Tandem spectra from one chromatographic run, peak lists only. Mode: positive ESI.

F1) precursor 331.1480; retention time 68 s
#mz	abundance
102.0192	15.0
120.0563	19.7
132.0708	15.6
149.0324	100.0
221.1219	13.9
229.1010	16.3
260.0692	14.1
264.0890	14.5
289.0988	16.3
329.1378	15.4

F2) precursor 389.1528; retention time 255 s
#mz	abundance
117.0382	10.2
135.0524	9.9
165.0437	12.0
166.0574	12.0
166.0780	12.2
167.0660	11.0
201.0242	100.0
203.0209	22.4
220.0500	11.4
222.1104	9.9

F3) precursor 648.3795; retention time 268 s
#mz	abundance
177.0485	17.7
186.0556	18.4
229.1364	100.0
306.8147	15.8
337.0947	32.4
357.1599	26.6
367.2284	17.0
400.2566	16.1
523.1041	16.3
598.3423	24.7

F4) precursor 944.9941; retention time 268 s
#mz	abundance
80.9071	70.9
86.0673	83.6
175.0094	84.8
232.8326	97.5
292.0914	79.8
315.1902	74.7
325.1713	64.6
572.8089	74.7
600.3224	88.6
944.9945	100.0

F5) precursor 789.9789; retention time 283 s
#mz	abundance
184.0524	34.4
185.0471	20.0
200.0329	25.9
229.1352	100.0
252.9088	20.6
339.2741	22.9
357.1709	20.6
462.2493	20.9
640.3532	21.8
786.6567	35.3

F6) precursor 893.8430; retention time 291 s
#mz	abundance
136.0467	11.2
189.1017	8.6
229.1350	100.0
231.1430	9.8
493.2746	9.1
551.2209	8.6
640.3539	13.0
698.3961	9.5
787.5172	8.5
868.5201	10.1

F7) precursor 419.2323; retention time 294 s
#mz	abundance
110.0364	12.1
121.0366	11.1
136.0793	13.4
148.9922	11.5
154.9798	12.7
176.0474	12.5
189.0087	11.1
197.1164	12.7
268.1628	12.1
419.2330	100.0

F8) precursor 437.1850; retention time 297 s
#mz	abundance
98.8882	14.5
113.0373	12.7
129.0733	12.7
146.0820	15.4
231.1006	15.2
289.0753	12.7
298.1810	13.4
339.2300	13.8
435.2621	14.5
437.1874	100.0

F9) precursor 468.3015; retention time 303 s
#mz	abundance
66.0427	8.8
86.0765	10.0
121.0694	8.7
124.9672	17.0
172.0160	11.0
184.0497	100.0
185.0584	17.2
200.0976	8.2
314.9680	9.8
353.8886	9.1

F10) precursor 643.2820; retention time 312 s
#mz	abundance
121.0716	10.5
133.0738	11.1
203.0286	13.2
283.0055	100.0
284.0110	10.2
285.0099	11.3
361.2610	14.7
362.2638	28.2
363.2754	10.1
643.2812	12.3

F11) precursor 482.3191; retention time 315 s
#mz	abundance
86.0585	16.5
124.9715	10.9
142.9793	5.7
178.8761	5.3
184.0510	100.0
185.0552	13.0
311.2427	7.1
338.0923	5.5
338.2887	8.5
463.2585	5.6

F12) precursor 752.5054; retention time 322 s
#mz	abundance
184.0504	10.8
337.0942	40.7
338.2919	43.9
339.1042	12.0
361.2579	7.3
437.1868	100.0
437.2561	10.0
438.1877	30.2
439.1939	14.3
484.2388	6.9

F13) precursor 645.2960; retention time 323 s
#mz	abundance
283.0044	100.0
284.0041	19.4
361.2634	21.8
363.2783	54.1
365.2884	21.1
387.2818	19.2
437.1905	20.3
463.2205	24.4
464.2145	19.2
643.2787	35.8

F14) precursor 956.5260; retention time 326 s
#mz	abundance
104.0803	22.1
357.1718	18.4
438.1902	17.7
530.3170	23.9
542.3170	100.0
543.3171	29.1
544.3317	25.2
643.2737	17.4
645.3056	18.2
770.6048	17.9

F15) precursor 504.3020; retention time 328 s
#mz	abundance
83.0462	15.3
86.0562	32.0
104.0732	17.1
121.0691	17.8
184.0513	100.0
313.2638	20.7
332.2941	16.2
363.2770	37.8
364.2802	23.9
459.2542	18.5

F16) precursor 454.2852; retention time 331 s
#mz	abundance
95.0520	7.0
109.0712	13.2
123.0892	8.3
140.0451	7.3
194.1295	7.6
282.2630	12.5
283.2651	10.1
284.2817	7.7
313.2599	100.0
314.2634	40.6

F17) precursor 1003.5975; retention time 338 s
#mz	abundance
184.0509	24.0
339.2765	22.0
419.2398	6.5
462.2899	9.8
480.3015	100.0
481.3046	38.8
482.3124	9.1
522.3522	63.2
523.3520	25.6
524.2916	6.6

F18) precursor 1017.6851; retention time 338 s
#mz	abundance
104.0712	23.5
184.0490	39.0
339.2793	18.0
496.3343	100.0
497.3365	50.6
518.3229	18.9
522.3448	66.8
524.2631	18.3
544.3313	23.8
568.2637	20.2

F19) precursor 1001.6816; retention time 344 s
#mz	abundance
104.0726	32.8
184.0469	20.9
204.0685	21.2
337.0852	20.7
480.2974	27.1
480.3426	36.9
522.3488	100.0
523.3556	45.8
544.3353	60.6
545.3287	20.7

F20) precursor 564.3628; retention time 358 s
#mz	abundance
76.9827	5.9
86.0611	11.9
101.8908	5.7
105.0768	6.1
166.9891	6.4
176.0474	6.5
184.0499	100.0
185.0514	14.9
301.1265	9.2
475.0956	6.2

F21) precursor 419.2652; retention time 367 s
#mz	abundance
98.9475	27.1
111.0484	15.7
143.0363	14.8
144.0082	20.7
148.0762	15.2
154.9816	22.0
162.0265	13.9
171.0368	14.6
293.1228	21.1
419.2691	100.0

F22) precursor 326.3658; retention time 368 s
#mz	abundance
60.9727	1.5
159.9603	1.2
184.1822	6.4
185.1862	2.1
186.1991	45.7
187.2017	4.5
188.2031	1.4
243.0783	1.2
279.7282	1.3
326.3650	100.0

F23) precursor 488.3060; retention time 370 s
#mz	abundance
120.9348	17.6
145.0386	10.1
176.9689	44.7
194.9765	13.7
244.2408	14.1
291.1852	10.6
365.2867	16.6
445.2633	100.0
446.2647	25.9
472.4106	10.9

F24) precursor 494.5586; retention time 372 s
#mz	abundance
93.0369	9.1
167.0226	10.3
184.0486	15.0
242.2631	10.1
245.1411	8.3
270.3050	8.2
320.3169	48.1
321.3217	23.7
338.3283	10.3
494.5589	100.0

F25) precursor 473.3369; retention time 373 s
#mz	abundance
116.9565	10.9
134.0319	12.6
162.9871	12.5
178.1427	9.8
185.0713	12.3
261.2150	10.3
266.0603	13.2
270.0672	10.9
311.2808	11.7
473.3420	100.0

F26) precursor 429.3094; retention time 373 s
#mz	abundance
80.0168	2.7
86.0617	2.6
107.0580	2.6
109.0664	2.9
169.8168	2.6
232.0838	2.6
311.2807	100.0
312.2836	38.2
313.2818	4.2
429.3107	59.1

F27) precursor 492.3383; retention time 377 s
#mz	abundance
98.9515	14.2
242.2887	12.6
270.2975	13.8
320.3177	100.0
321.3192	35.9
338.3252	35.0
339.3307	27.0
418.3005	18.0
472.4347	13.3
492.3412	33.0

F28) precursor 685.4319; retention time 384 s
#mz	abundance
173.0686	8.9
330.0658	7.4
333.1320	7.4
343.2073	7.3
413.2954	7.8
443.2495	7.5
496.2527	9.5
608.3973	9.0
664.4404	7.0
685.4315	100.0

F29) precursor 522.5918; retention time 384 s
#mz	abundance
86.0637	5.7
184.0508	8.5
270.2652	6.7
275.0828	5.7
281.0834	6.0
295.2157	6.2
339.2727	10.2
366.3606	6.4
520.5769	8.5
522.5908	100.0

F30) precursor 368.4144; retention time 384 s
#mz	abundance
81.0342	12.5
120.0499	11.3
190.0900	9.6
191.1633	9.3
198.1646	9.1
268.9611	10.5
279.0771	10.5
324.3110	22.3
325.3160	10.6
368.4132	100.0

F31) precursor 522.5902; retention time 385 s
#mz	abundance
133.0565	9.0
177.0882	8.7
184.0489	19.0
256.2205	8.6
264.2529	5.0
270.2982	7.8
309.1805	6.2
327.1889	8.3
520.5762	8.3
522.5899	100.0

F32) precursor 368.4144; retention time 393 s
#mz	abundance
99.0094	8.5
121.0040	8.4
131.0585	10.9
142.9129	8.1
269.1211	9.9
284.2791	7.2
287.6817	8.2
324.3063	17.6
350.3265	7.9
368.4139	100.0

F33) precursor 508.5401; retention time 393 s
#mz	abundance
74.8736	5.0
88.0380	5.1
176.0423	5.5
193.8559	5.6
230.7414	5.3
256.2516	10.2
273.2823	6.1
284.2839	11.2
285.2841	7.6
508.5385	100.0

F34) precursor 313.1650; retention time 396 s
#mz	abundance
91.0184	69.9
106.0187	62.1
135.0191	59.2
163.0381	66.0
173.0712	66.0
213.0905	100.0
223.8832	63.1
230.1178	67.0
256.0996	63.1
297.2825	60.2

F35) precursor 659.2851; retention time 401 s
#mz	abundance
394.0736	3.1
395.0830	4.1
471.1274	3.1
495.2574	8.8
551.3223	3.9
582.2429	7.0
583.2417	7.3
584.2544	3.0
639.3039	4.5
659.2844	100.0

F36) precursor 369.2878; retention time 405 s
#mz	abundance
119.0736	25.7
130.1358	26.0
135.0907	24.3
186.1285	47.9
207.0560	23.6
244.2454	25.4
296.2414	21.9
307.3026	22.6
339.3401	24.0
369.2881	100.0

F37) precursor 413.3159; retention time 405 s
#mz	abundance
100.0584	11.1
111.0861	15.2
135.0491	13.7
153.0656	10.2
158.1300	11.5
299.1329	9.8
340.0473	10.9
410.4770	13.0
411.4747	17.4
413.3141	100.0

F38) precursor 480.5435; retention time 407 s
#mz	abundance
85.0648	8.6
98.9536	9.9
99.0089	8.3
128.0393	7.4
141.0648	7.4
154.9904	9.6
256.2493	10.9
462.4865	7.5
467.8098	7.5
480.5433	100.0

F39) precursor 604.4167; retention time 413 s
#mz	abundance
89.0195	62.5
133.0604	100.0
134.0596	94.7
142.1389	33.7
144.0477	37.5
177.0923	53.4
221.1160	54.3
222.1215	34.6
320.1760	37.0
601.5070	62.5

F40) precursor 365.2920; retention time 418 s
#mz	abundance
93.0310	72.0
135.0837	59.8
140.0439	70.8
148.9965	100.0
149.0238	68.3
149.9962	79.2
166.0474	63.4
184.1502	59.8
240.1179	64.6
279.1932	68.3

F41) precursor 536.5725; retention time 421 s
#mz	abundance
85.0629	7.5
119.0237	4.5
254.2227	6.4
281.2771	7.1
282.2639	21.1
282.2926	11.1
283.2655	11.9
284.2835	8.3
299.2896	7.0
536.5721	100.0

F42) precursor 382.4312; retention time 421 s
#mz	abundance
106.0392	6.7
145.0745	8.8
186.1983	8.6
214.2321	6.7
242.2626	13.5
312.3100	8.5
324.4018	7.3
332.9688	7.3
380.3656	8.5
382.4316	100.0

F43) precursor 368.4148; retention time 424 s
#mz	abundance
91.0222	8.6
118.0473	8.6
265.1241	6.7
269.7342	6.8
282.3111	7.7
311.3128	7.0
324.3138	10.1
350.2702	7.6
366.3940	7.9
368.4148	100.0

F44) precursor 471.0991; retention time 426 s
#mz	abundance
116.0207	28.0
125.0509	9.6
133.9353	10.0
172.0903	100.0
212.1130	11.4
286.0313	15.9
345.1591	10.2
468.5323	10.2
469.5009	11.2
471.1004	16.5

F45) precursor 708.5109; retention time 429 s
#mz	abundance
184.0502	100.0
185.0539	14.4
495.2617	21.3
551.3241	42.0
552.3241	19.2
607.3831	50.6
608.3885	28.7
663.4602	44.8
664.4514	21.6
706.5300	21.8

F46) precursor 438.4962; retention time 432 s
#mz	abundance
186.2022	2.0
214.2376	3.4
215.2344	1.5
242.2627	2.3
265.9699	1.2
289.1230	1.3
371.7351	1.3
398.2154	1.2
413.4775	1.2
438.4966	100.0

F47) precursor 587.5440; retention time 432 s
#mz	abundance
124.0900	12.1
155.1192	11.3
181.1303	12.5
215.1236	12.5
223.0897	10.9
254.2418	10.7
313.2630	11.9
436.2545	12.9
585.2563	11.1
587.5439	100.0

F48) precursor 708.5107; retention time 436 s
#mz	abundance
184.0502	100.0
495.2612	44.5
551.3239	50.6
552.3258	20.2
607.3871	88.1
608.3911	41.0
609.3976	11.8
643.2899	13.5
663.4524	59.0
664.4565	32.9

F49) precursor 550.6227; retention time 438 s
#mz	abundance
107.0141	9.3
177.0857	8.6
197.0746	9.3
208.0441	8.7
441.1961	9.5
442.4588	9.1
497.2664	8.9
506.5711	8.9
508.5373	12.4
550.6232	100.0

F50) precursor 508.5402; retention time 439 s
#mz	abundance
88.0079	4.4
89.0201	3.8
179.1206	3.7
256.2473	10.1
264.2525	8.8
282.2562	3.9
284.2788	7.2
320.1293	4.0
330.9110	3.8
508.5392	100.0

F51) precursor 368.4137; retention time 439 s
#mz	abundance
107.0503	14.9
111.0440	11.5
169.0714	9.0
193.1723	10.0
199.0918	11.9
282.2958	9.2
324.1471	9.8
324.3195	10.5
352.3795	10.5
368.4177	100.0

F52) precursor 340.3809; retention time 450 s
#mz	abundance
88.0396	13.0
159.0737	13.0
162.0112	12.4
174.0505	16.4
180.1545	11.2
200.0917	11.8
202.9677	11.4
241.1045	12.2
297.1452	11.0
340.3829	100.0

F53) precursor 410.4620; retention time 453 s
#mz	abundance
85.0773	3.4
109.0677	11.9
110.0758	4.1
225.8651	4.4
301.9787	3.9
357.9044	3.1
371.8671	4.2
377.1261	3.3
408.3163	3.8
410.4627	100.0

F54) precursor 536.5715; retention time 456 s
#mz	abundance
89.9421	5.2
252.2488	12.2
264.2523	35.5
265.2556	8.7
282.2641	40.0
283.2631	9.7
284.2812	16.7
520.5880	7.2
534.5544	6.1
536.5704	100.0

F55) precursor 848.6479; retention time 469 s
#mz	abundance
146.9508	21.0
184.0508	100.0
261.0031	16.4
263.2272	17.4
273.9856	18.1
339.2848	18.1
788.5634	22.7
807.9896	19.8
846.6216	17.9
848.6503	26.1

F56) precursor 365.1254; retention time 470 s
#mz	abundance
84.0423	89.6
153.0456	52.0
160.9928	59.7
180.9104	50.6
198.0746	46.8
205.8357	31.2
258.8552	55.9
309.8933	45.5
325.3470	100.0

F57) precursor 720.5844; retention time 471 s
#mz	abundance
104.0739	5.1
107.0612	5.3
120.0540	5.7
157.8400	5.3
184.0500	100.0
185.0578	14.3
186.0516	5.5
269.2051	5.8
364.2283	5.1
540.4807	6.1

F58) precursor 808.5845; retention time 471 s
#mz	abundance
86.0561	13.4
124.0786	7.4
184.0504	100.0
185.0516	11.3
235.0582	8.4
301.9983	8.3
337.2564	10.7
469.3596	9.5
806.6086	7.3
808.5780	10.4

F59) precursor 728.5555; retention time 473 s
#mz	abundance
97.0693	11.2
105.0380	11.5
133.0622	11.2
146.9538	13.4
184.0501	100.0
337.2565	23.8
338.2632	13.5
339.2748	33.9
340.2872	12.0
587.5442	16.3

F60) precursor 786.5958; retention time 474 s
#mz	abundance
130.0360	4.3
184.0508	100.0
185.0534	13.3
243.2055	4.4
339.2725	5.2
340.1828	4.5
446.3309	6.2
603.5370	7.1
605.5447	12.6
784.5770	7.0

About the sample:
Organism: Homo sapiens
Acquired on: maXis
Study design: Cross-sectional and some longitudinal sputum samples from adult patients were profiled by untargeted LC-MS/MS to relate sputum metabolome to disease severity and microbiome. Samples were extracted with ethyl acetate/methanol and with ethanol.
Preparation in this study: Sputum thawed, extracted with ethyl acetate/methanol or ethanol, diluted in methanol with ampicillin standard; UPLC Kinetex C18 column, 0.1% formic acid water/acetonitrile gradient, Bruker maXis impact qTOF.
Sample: method: C18 reversed-phase, positive ESI, maXis qTOF; material: sputum
Title: Cross Sectional CF Sputum Samples
Tags: cystic fibrosis, sputum
